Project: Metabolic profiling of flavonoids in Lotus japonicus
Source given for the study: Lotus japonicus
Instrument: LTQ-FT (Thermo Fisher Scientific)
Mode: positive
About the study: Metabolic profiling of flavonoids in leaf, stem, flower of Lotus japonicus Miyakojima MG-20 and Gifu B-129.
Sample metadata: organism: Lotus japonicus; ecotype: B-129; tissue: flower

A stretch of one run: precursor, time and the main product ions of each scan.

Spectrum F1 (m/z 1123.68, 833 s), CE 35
1065.64 ... 100
1066.62 ... 59
1105.68 ... 23
1067.61 ... 19
1106.67 ... 16
994.54 ... 7
1107.75 ... 4
995.62 ... 4
1037.65 ... 3

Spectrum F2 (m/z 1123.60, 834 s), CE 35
1065.65 ... 100
1066.63 ... 56
1105.67 ... 23
1067.63 ... 18
1106.63 ... 16
994.61 ... 7
1107.78 ... 5
995.60 ... 5

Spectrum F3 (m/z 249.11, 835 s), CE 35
172.99 ... 100
114.97 ... 31
117.08 ... 13
174.98 ... 7
101.01 ... 6
231.10 ... 5
174.05 ... 5
190.89 ... 3

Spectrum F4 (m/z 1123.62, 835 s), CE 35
1065.64 ... 100
1066.59 ... 64
1105.64 ... 25
1067.69 ... 17
1106.66 ... 15
994.59 ... 7
995.59 ... 5
1107.64 ... 5
1037.59 ... 4
1095.68 ... 4

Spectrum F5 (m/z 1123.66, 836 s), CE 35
1065.58 ... 100
1066.58 ... 61
1105.63 ... 25
1067.71 ... 19
1106.65 ... 16
994.58 ... 8
1107.69 ... 5
1038.61 ... 4
995.65 ... 3
1095.65 ... 3
1037.62 ... 3

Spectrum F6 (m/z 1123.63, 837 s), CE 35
1065.68 ... 100
1066.66 ... 58
1105.64 ... 24
1067.74 ... 18
1106.66 ... 15
994.53 ... 7
1107.76 ... 5
995.59 ... 5
1095.63 ... 3

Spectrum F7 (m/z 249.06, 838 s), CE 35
172.99 ... 100
115.01 ... 33
117.06 ... 12
101.09 ... 6
230.95 ... 6
175.03 ... 5

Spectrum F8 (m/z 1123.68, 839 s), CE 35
1065.60 ... 100
1066.58 ... 63
1105.65 ... 23
1067.60 ... 18
1106.61 ... 15
994.58 ... 7
1107.68 ... 6
995.62 ... 5
1037.58 ... 4
1095.68 ... 3

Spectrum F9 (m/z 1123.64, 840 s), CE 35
1065.62 ... 100
1066.66 ... 72
1105.63 ... 28
1067.70 ... 20
1106.65 ... 15
994.55 ... 11
1107.70 ... 8
1037.66 ... 4
1095.70 ... 3

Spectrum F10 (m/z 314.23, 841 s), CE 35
129.99 ... 100
305.63 ... 92
249.51 ... 65
282.68 ... 41
250.26 ... 23
276.71 ... 20
240.58 ... 15
306.70 ... 11
273.72 ... 11
283.67 ... 9
241.27 ... 7
231.13 ... 4
131.09 ... 4
277.81 ... 4
243.14 ... 3
269.52 ... 3
296.56 ... 3

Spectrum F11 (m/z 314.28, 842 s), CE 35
130.10 ... 100
305.53 ... 67
249.66 ... 66
282.65 ... 34
306.39 ... 27
240.63 ... 15
276.54 ... 13
273.63 ... 6
131.14 ... 5
283.52 ... 4
295.97 ... 3

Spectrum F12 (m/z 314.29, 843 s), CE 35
130.02 ... 100
249.65 ... 80
305.72 ... 68
282.63 ... 39
276.64 ... 17
240.76 ... 12
304.98 ... 11
306.67 ... 9
273.81 ... 8
250.60 ... 7
131.07 ... 6
231.19 ... 5
283.65 ... 5
277.86 ... 4

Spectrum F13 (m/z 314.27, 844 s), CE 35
130.02 ... 100
305.67 ... 91
249.51 ... 64
282.65 ... 32
276.71 ... 18
250.27 ... 17
240.64 ... 14
273.75 ... 9
306.82 ... 6
283.87 ... 6
131.11 ... 5
231.16 ... 4
296.86 ... 3

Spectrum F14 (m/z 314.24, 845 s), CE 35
130.07 ... 100
305.53 ... 72
249.68 ... 65
282.68 ... 37
306.19 ... 18
276.77 ... 15
240.64 ... 12
273.68 ... 6
250.74 ... 5
131.11 ... 4
231.10 ... 4
277.84 ... 4

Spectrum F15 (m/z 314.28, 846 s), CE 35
129.98 ... 100
249.69 ... 81
305.68 ... 73
282.58 ... 24
276.69 ... 19
283.33 ... 16
240.58 ... 14
306.66 ... 10
131.12 ... 6
269.69 ... 5
250.60 ... 5
273.73 ... 5
296.22 ... 4
241.59 ... 4
231.32 ... 3
307.33 ... 3

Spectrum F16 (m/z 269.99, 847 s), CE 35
252.90 ... 100
252.27 ... 7

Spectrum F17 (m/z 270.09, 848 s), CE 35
252.96 ... 100

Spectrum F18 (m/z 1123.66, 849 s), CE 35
1065.57 ... 100
1066.61 ... 70
1105.62 ... 24
1067.73 ... 18
1106.62 ... 14
994.63 ... 7
1107.67 ... 6
995.57 ... 4
1037.69 ... 4
1096.66 ... 3

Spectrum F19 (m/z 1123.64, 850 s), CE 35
1065.59 ... 100
1066.59 ... 71
1105.60 ... 25
1067.65 ... 18
1106.62 ... 16
994.55 ... 7
995.53 ... 6
1107.75 ... 5
1037.74 ... 4
863.48 ... 4

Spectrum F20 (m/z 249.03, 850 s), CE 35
173.03 ... 100
115.05 ... 31
117.02 ... 14
101.04 ... 6
174.99 ... 6
231.06 ... 5

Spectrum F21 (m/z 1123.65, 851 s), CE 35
1065.64 ... 100
1066.60 ... 73
1105.67 ... 27
1067.73 ... 23
1106.67 ... 20
994.59 ... 8
1107.74 ... 8
995.55 ... 5
1037.71 ... 5
1095.54 ... 4

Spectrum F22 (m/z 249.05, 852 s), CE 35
172.98 ... 100
114.97 ... 35
117.06 ... 12
175.07 ... 10
101.02 ... 7
231.04 ... 4
174.06 ... 4

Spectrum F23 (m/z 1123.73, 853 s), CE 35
1065.64 ... 100
1066.63 ... 63
1105.66 ... 22
1067.59 ... 20
1106.68 ... 16
1107.63 ... 6
994.57 ... 6
995.61 ... 5
1037.62 ... 3
1095.76 ... 3

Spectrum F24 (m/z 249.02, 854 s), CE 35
172.99 ... 100
114.90 ... 32
117.11 ... 10
231.01 ... 6
101.10 ... 5
174.99 ... 5
174.14 ... 4

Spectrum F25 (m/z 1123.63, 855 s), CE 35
1065.69 ... 100
1066.67 ... 59
1105.70 ... 25
1067.62 ... 20
1106.67 ... 15
994.61 ... 8
995.60 ... 7
1107.65 ... 5
1037.64 ... 4
863.50 ... 4
1095.67 ... 3

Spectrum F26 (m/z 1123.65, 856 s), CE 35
1065.63 ... 100
1066.63 ... 57
1105.65 ... 22
1067.67 ... 20
1106.66 ... 15
994.57 ... 7
1107.72 ... 6
995.61 ... 5
1038.66 ... 3
1037.70 ... 3

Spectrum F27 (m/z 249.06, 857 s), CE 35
173.06 ... 100
114.93 ... 30
117.04 ... 13
174.99 ... 8
100.98 ... 6
231.18 ... 5

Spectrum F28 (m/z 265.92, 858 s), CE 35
249.06 ... 100
248.37 ... 8
183.90 ... 6
190.95 ... 4

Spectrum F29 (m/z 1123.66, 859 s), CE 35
1065.65 ... 100
1066.67 ... 62
1105.65 ... 24
1067.74 ... 21
1106.69 ... 17
994.53 ... 6
1107.69 ... 5
995.62 ... 5
1037.71 ... 4
1095.58 ... 3

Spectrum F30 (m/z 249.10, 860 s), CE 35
173.00 ... 100
114.94 ... 34
117.05 ... 10
101.06 ... 6
174.99 ... 6
231.10 ... 5
174.11 ... 4

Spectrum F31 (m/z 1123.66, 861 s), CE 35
1065.62 ... 100
1066.63 ... 57
1105.66 ... 23
1067.71 ... 19
1106.69 ... 14
994.56 ... 7
995.63 ... 6
1037.70 ... 4
1107.61 ... 4
1095.73 ... 3

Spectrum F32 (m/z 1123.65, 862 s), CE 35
1065.72 ... 100
1066.65 ... 60
1105.64 ... 22
1067.62 ... 18
1106.68 ... 15
994.61 ... 8
1107.73 ... 5
995.61 ... 5
1095.70 ... 4
1037.68 ... 3
1096.65 ... 3

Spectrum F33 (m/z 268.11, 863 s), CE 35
136.02 ... 100
137.09 ... 8

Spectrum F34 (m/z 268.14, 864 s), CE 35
136.01 ... 100
137.01 ... 8

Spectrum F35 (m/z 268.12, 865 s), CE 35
136.02 ... 100
137.06 ... 7

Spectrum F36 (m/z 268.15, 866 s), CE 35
136.05 ... 100
137.12 ... 9

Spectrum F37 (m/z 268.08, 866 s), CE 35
136.00 ... 100
137.09 ... 8

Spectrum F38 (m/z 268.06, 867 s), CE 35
135.98 ... 100
137.08 ... 7

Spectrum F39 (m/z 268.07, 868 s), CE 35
136.03 ... 100
137.00 ... 8

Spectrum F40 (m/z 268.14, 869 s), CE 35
136.00 ... 100
137.11 ... 6

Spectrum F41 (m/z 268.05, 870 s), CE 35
136.00 ... 100
137.02 ... 6

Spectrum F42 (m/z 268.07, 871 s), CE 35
136.04 ... 100
137.13 ... 6

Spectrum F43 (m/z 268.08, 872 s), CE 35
136.04 ... 100
137.11 ... 6

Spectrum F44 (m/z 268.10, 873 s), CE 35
135.99 ... 100
137.07 ... 6

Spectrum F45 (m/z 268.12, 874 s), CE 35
136.00 ... 100
137.04 ... 5

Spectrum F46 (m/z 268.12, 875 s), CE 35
135.98 ... 100
137.10 ... 7

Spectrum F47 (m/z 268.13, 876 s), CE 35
136.07 ... 100
137.09 ... 7

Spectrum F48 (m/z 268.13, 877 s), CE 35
136.03 ... 100
137.06 ... 6

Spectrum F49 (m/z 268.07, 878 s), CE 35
136.06 ... 100
137.04 ... 6

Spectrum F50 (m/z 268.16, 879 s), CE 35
136.02 ... 100
137.04 ... 6

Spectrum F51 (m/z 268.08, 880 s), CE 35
136.03 ... 100
137.15 ... 6

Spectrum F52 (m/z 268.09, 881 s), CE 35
136.00 ... 100
137.15 ... 6

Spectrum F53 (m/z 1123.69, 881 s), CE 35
1065.65 ... 100
1066.68 ... 66
1105.68 ... 23
1067.63 ... 20
1106.67 ... 16
994.59 ... 7
1107.63 ... 6
1095.62 ... 5
1037.67 ... 4
995.53 ... 3

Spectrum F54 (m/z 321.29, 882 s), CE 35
256.69 ... 100
130.11 ... 78
312.84 ... 30
312.20 ... 24
289.76 ... 22
247.72 ... 12
257.63 ... 9
193.00 ... 7
313.72 ... 6
276.79 ... 5
131.05 ... 5
280.49 ... 5
238.55 ... 3

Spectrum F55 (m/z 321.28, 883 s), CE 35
256.66 ... 100
129.96 ... 79
312.49 ... 48
313.20 ... 20
289.64 ... 19
257.77 ... 10
193.07 ... 6
131.05 ... 6
290.32 ... 6
247.47 ... 5
303.34 ... 5
280.71 ... 5
248.31 ... 4
277.03 ... 4
238.61 ... 4
231.15 ... 3
198.05 ... 3

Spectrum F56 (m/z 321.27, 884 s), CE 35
256.72 ... 100
130.13 ... 66
312.49 ... 45
289.57 ... 18
280.58 ... 9
313.18 ... 9
257.65 ... 6
247.63 ... 6
290.33 ... 6
193.13 ... 5
238.65 ... 5
131.08 ... 4
313.83 ... 4
276.75 ... 3

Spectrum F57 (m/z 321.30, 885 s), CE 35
256.73 ... 100
130.11 ... 71
312.51 ... 44
289.65 ... 21
313.30 ... 16
257.81 ... 11
247.82 ... 7
193.12 ... 7
131.10 ... 5
238.60 ... 4
197.99 ... 3
280.65 ... 3

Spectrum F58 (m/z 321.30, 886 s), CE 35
256.70 ... 100
130.04 ... 90
312.44 ... 57
289.62 ... 27
313.40 ... 16
257.69 ... 11
247.91 ... 8
238.77 ... 6
131.17 ... 6
280.52 ... 6
193.11 ... 5
191.03 ... 4
290.71 ... 4

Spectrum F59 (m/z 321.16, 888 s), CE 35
256.70 ... 100
130.05 ... 68
312.51 ... 49
289.73 ... 22
313.37 ... 17
257.62 ... 10
193.13 ... 7
238.64 ... 6
247.58 ... 6
281.40 ... 5
290.65 ... 5
280.51 ... 5
198.17 ... 4
131.12 ... 3
276.79 ... 3

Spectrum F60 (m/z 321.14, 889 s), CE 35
256.64 ... 100
130.08 ... 69
312.47 ... 47
289.73 ... 21
247.77 ... 14
313.23 ... 12
257.82 ... 10
280.78 ... 7
238.46 ... 5
276.49 ... 5
231.15 ... 3
131.13 ... 3
303.26 ... 3
